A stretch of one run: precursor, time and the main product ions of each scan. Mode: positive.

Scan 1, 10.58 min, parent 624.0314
331.953 2
393.970 3
415.970 2
455.986 3
475.993 3
477.988 5
540.005 13
558.016 5
622.029 100
624.034 3

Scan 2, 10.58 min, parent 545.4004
184.966 8
298.899 7
348.753 8
355.235 8
400.707 7
431.386 7
447.755 7
493.992 11
543.402 7
545.402 100

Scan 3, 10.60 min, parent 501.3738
102.961 3
175.991 4
231.027 3
259.886 4
265.800 3
284.800 3
342.214 3
359.221 4
388.804 4
501.375 100

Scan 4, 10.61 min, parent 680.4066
109.100 8
124.997 9
155.104 8
184.073 100
185.077 8
242.138 12
495.403 54
496.406 29
622.026 9
678.467 9

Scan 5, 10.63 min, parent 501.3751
89.983 9
125.095 9
148.112 9
158.962 9
279.897 10
300.227 9
301.813 9
419.191 10
421.167 9
501.376 100

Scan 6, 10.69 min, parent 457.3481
93.072 12
98.860 10
149.064 13
205.019 11
228.243 11
295.123 11
299.817 11
336.221 11
395.764 11
457.348 100

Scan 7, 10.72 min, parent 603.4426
107.966 8
243.034 8
281.092 8
301.142 8
366.407 8
413.181 8
415.832 8
598.870 8
601.378 10
603.442 100

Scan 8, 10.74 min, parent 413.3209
114.945 11
116.050 11
148.013 10
182.976 11
216.969 10
243.155 11
253.049 10
339.225 14
376.320 29
413.322 100

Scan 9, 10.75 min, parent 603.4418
192.227 10
302.138 10
305.238 12
335.296 10
351.178 9
400.142 10
433.097 9
437.231 11
577.094 10
603.440 100

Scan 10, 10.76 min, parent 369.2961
85.898 19
111.966 16
123.113 16
128.980 16
139.010 17
141.022 15
188.006 24
339.224 20
345.229 16
369.295 100

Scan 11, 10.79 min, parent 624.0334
393.971 3
413.976 2
415.971 2
455.986 3
475.991 3
477.988 5
540.006 12
558.013 5
622.029 100
624.034 3

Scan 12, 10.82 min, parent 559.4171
68.892 5
158.860 5
161.001 5
163.150 5
167.076 5
329.963 5
379.191 5
394.780 5
407.155 5
559.415 100

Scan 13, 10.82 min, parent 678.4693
149.093 5
184.073 100
184.104 7
185.075 14
265.051 7
416.331 5
483.845 5
606.042 5
675.478 5
678.471 15

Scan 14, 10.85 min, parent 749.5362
117.099 6
205.150 6
214.085 6
328.171 6
451.084 8
485.915 6
563.447 6
602.006 6
735.915 7
749.538 100

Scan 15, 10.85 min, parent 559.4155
129.039 9
160.999 7
173.045 7
175.130 7
237.035 7
321.971 6
460.215 7
460.467 7
519.261 10
559.415 100

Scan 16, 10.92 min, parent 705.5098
184.074 22
185.075 5
230.076 3
235.142 3
239.004 4
364.075 4
598.009 4
611.304 4
634.315 4
705.509 100

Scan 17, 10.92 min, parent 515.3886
167.086 4
199.035 5
291.912 4
307.107 18
308.117 7
363.170 10
364.174 6
370.773 5
419.233 4
515.393 100

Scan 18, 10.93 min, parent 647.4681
194.186 6
283.129 6
343.195 27
361.204 8
362.211 6
511.131 6
519.270 8
631.006 6
644.908 7
647.468 100

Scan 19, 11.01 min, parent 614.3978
155.987 23
170.003 22
250.060 20
269.083 22
276.079 22
333.165 26
334.161 53
335.164 100
336.169 23
353.176 18

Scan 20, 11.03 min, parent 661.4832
151.149 3
192.952 3
209.118 3
212.017 3
269.200 3
273.878 3
355.261 3
385.222 3
468.811 3
661.485 100

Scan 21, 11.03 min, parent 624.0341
331.952 2
393.969 3
413.977 2
415.969 2
455.987 4
475.994 3
477.989 6
540.005 14
558.015 5
622.029 100

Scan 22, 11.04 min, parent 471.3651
166.008 7
251.044 15
296.252 7
297.858 6
307.108 22
341.743 6
363.173 17
412.232 6
431.303 6
471.363 100

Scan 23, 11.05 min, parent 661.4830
177.991 3
184.074 3
217.191 3
309.332 3
530.386 3
551.209 4
562.971 3
576.206 3
659.701 3
661.482 100

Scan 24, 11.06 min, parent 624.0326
393.970 3
413.977 3
415.971 3
455.987 3
475.992 3
477.988 5
540.004 14
558.014 6
622.029 100
624.034 3

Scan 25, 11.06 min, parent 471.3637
124.989 7
165.988 10
175.020 7
198.058 7
251.044 18
290.938 7
307.109 15
325.845 7
413.228 7
471.363 100

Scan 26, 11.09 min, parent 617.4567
287.945 8
289.998 9
351.960 9
413.972 9
455.984 14
475.996 13
477.990 13
540.002 25
558.014 21
617.457 100

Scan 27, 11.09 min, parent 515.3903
196.977 11
200.936 11
214.953 10
233.231 11
293.112 12
298.930 11
327.020 11
379.191 11
413.743 12
515.391 100

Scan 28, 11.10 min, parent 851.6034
283.092 13
294.967 14
302.083 14
335.744 12
561.416 12
675.979 14
681.671 11
686.116 11
702.873 13
851.601 100

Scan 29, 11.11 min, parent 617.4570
269.940 7
333.947 9
393.969 8
395.971 7
455.986 7
475.995 12
477.990 9
540.006 20
558.020 11
617.458 100

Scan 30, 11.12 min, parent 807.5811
177.111 6
184.080 4
220.187 4
243.940 4
540.048 4
579.360 4
603.364 4
611.938 4
677.940 4
807.577 100

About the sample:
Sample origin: Homo sapiens
Acquired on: maXis
Study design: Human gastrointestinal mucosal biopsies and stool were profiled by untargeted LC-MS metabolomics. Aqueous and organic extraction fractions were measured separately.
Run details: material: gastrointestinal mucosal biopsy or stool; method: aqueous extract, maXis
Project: Human dataset
